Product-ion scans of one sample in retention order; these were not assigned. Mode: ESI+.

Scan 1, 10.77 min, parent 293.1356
90.976	100,
123.039	7,
125.019	6,
158.964	28,
179.066	26,
195.099	4,
226.951	12,
235.092	6,
237.109	15,
274.197	4,
291.152	5,
293.135	5

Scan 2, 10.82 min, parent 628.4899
90.976	4,
123.042	5,
158.963	16,
197.078	4,
200.954	7,
216.920	7,
218.918	14,
226.950	33,
227.953	4,
237.105	4,
560.501	100,
561.505	40,
562.503	6,
625.482	3,
626.489	3

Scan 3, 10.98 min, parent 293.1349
90.976	100,
123.041	6,
158.963	42,
179.066	7,
181.083	3,
226.950	8,
235.092	5,
237.109	16,
291.120	4,
291.152	4,
293.139	5

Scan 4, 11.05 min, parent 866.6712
158.961	1,
200.953	1,
226.949	2,
362.926	1,
866.670	100

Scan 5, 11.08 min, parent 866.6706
158.962	1,
200.951	1,
216.921	1,
226.949	2,
362.924	1,
866.670	100

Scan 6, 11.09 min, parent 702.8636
90.976	4,
123.041	4,
158.963	26,
226.950	100,
294.937	5,
362.925	14,
430.911	5

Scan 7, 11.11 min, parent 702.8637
90.975	4,
158.962	20,
226.950	100,
294.941	5,
362.926	16,
430.913	6

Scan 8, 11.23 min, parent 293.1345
90.976	100,
158.962	64,
163.071	5,
179.066	12,
226.953	6,
235.092	6,
237.109	19,
291.151	6,
293.135	14

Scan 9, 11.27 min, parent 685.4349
685.435	100

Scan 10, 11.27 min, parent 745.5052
83.060	100,
84.062	5,
158.963	9,
179.067	4,
200.951	39,
216.921	6,
226.949	23,
336.926	18,
404.918	6,
472.897	3,
685.434	21,
686.436	12,
687.449	4,
709.379	7

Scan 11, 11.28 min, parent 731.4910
158.964	4,
226.951	18,
686.436	21,
687.442	100,
688.442	22,
689.446	3

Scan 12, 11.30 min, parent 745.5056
83.060	56,
84.064	6,
132.986	8,
158.962	15,
200.951	100,
216.923	7,
218.917	7,
226.951	64,
268.964	6,
270.978	7,
336.926	57,
404.916	16,
430.911	6,
472.905	10,
685.430	8,
686.437	11,
709.384	27,
743.587	6

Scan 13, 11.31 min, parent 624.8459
90.975	9,
123.041	5,
158.962	26,
200.951	15,
216.921	26,
218.918	11,
226.951	53,
227.953	3,
352.898	5,
477.987	4,
540.005	6,
558.015	4,
622.028	100,
623.033	20

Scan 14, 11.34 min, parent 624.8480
90.976	7,
123.041	6,
158.963	26,
200.952	11,
209.078	4,
216.921	25,
218.918	7,
226.950	52,
352.896	3,
477.983	4,
540.007	13,
558.022	3,
622.027	100,
623.029	17

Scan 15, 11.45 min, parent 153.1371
96.081	14,
98.081	5,
111.092	9,
125.105	6,
153.138	100

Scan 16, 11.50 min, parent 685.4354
90.976	4,
123.040	4,
158.962	6,
181.082	2,
193.083	2,
216.921	7,
226.951	13,
237.112	2,
339.290	2,
615.497	54,
616.501	22,
617.498	5,
683.626	3,
685.436	100

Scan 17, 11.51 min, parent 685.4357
90.976	4,
123.039	2,
158.962	6,
165.050	2,
181.082	2,
200.954	2,
205.043	2,
216.921	7,
218.923	2,
226.950	12,
237.109	2,
362.926	2,
614.555	2,
615.496	40,
616.497	14,
617.507	4,
683.627	3,
685.435	100

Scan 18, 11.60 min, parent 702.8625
90.976	6,
158.963	20,
226.950	100,
294.936	5,
362.925	15,
430.912	6

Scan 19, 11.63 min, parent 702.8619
90.976	8,
158.963	22,
226.950	100,
227.953	4,
294.939	4,
362.925	17,
430.913	8

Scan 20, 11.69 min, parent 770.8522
90.975	3,
158.963	17,
226.950	100,
227.955	4,
294.937	10,
362.925	21,
430.913	14

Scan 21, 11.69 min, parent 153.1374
79.055	3,
96.080	6,
110.070	3,
125.107	13,
153.137	100

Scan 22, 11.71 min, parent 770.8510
90.976	6,
158.962	15,
226.950	100,
227.952	3,
294.938	6,
362.925	24,
430.912	14

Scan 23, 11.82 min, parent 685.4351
90.977	8,
123.041	3,
132.987	4,
158.962	9,
181.082	4,
197.075	3,
200.950	3,
205.041	4,
209.076	6,
216.920	8,
218.918	5,
226.950	24,
237.108	6,
253.102	4,
269.134	3,
311.147	3,
683.630	8,
685.438	100

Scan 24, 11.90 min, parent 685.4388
90.975	4,
123.040	4,
137.057	3,
158.962	12,
191.027	3,
200.950	5,
216.924	9,
218.920	6,
226.950	29,
237.106	3,
251.127	3,
295.159	3,
309.169	3,
311.155	3,
327.142	3,
343.225	3,
683.635	10,
685.433	100

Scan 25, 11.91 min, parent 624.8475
90.976	10,
158.963	30,
200.951	13,
209.077	3,
216.922	30,
218.918	10,
226.950	48,
227.953	4,
336.927	4,
352.898	3,
354.890	4,
393.968	5,
477.986	4,
540.005	13,
558.011	4,
622.028	100,
623.032	13

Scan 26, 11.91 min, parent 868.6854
158.962	5,
200.948	2,
209.080	1,
216.921	2,
226.950	21,
256.958	1,
268.960	1,
336.931	2,
352.898	2,
354.901	1,
362.926	5,
420.880	1,
430.910	4,
464.878	1,
472.897	1,
566.886	1,
866.662	1,
868.685	100

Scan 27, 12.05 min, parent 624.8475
90.976	8,
158.964	20,
200.951	17,
216.920	28,
218.919	9,
226.951	44,
393.969	4,
477.989	5,
540.007	11,
558.018	5,
622.029	100,
623.033	18

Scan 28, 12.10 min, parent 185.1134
116.970	5,
131.961	5,
162.992	100,
164.989	10,
172.987	58,
174.986	17

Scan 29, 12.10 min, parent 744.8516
90.975	7,
158.962	14,
164.006	4,
184.071	12,
200.951	100,
216.920	8,
226.950	26,
268.936	5,
336.926	48,
364.260	4,
385.271	7,
404.911	21,
472.901	8,
599.503	4,
600.508	7,
603.534	48,
604.538	19,
605.552	5

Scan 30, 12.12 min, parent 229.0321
144.981	7,
146.980	4,
162.991	100,
163.994	7,
164.989	61,
172.987	55,
173.988	3,
174.985	30

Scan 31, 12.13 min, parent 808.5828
146.980	86,
158.963	35,
184.071	97,
200.951	48,
216.921	18,
226.950	82,
336.925	29,
362.926	13,
404.913	16,
430.909	15,
603.533	31,
622.490	17,
625.517	76,
626.517	28,
749.508	54,
750.511	31,
805.552	14,
808.582	100

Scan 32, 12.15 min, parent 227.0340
144.981	6,
162.991	100,
163.994	4,
164.990	35,
172.987	54,
174.985	17

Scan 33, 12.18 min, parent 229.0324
144.982	7,
146.980	4,
162.992	100,
163.995	5,
164.990	56,
172.987	46,
173.989	4,
174.986	26

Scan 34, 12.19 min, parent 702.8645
90.976	12,
158.963	29,
184.073	10,
194.937	7,
200.951	6,
210.908	6,
216.924	4,
220.936	5,
226.950	100,
236.903	7,
262.919	4,
278.894	10,
280.893	11,
282.888	21,
288.923	8,
340.868	4,
362.926	14,
430.915	4

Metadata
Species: Mus musculus
Acquired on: maXis
Preparation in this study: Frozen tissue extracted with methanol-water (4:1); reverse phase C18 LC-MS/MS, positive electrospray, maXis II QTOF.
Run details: method: C18 reverse phase, ESI positive, maXis II; latitude and longitude as deposited: 32.88 N, 117.23 W; extract: methanol-water (4:1); medium: protein restricted; treatment: gavage of labeled Leu-CA; sex: female; material: small intestine
Data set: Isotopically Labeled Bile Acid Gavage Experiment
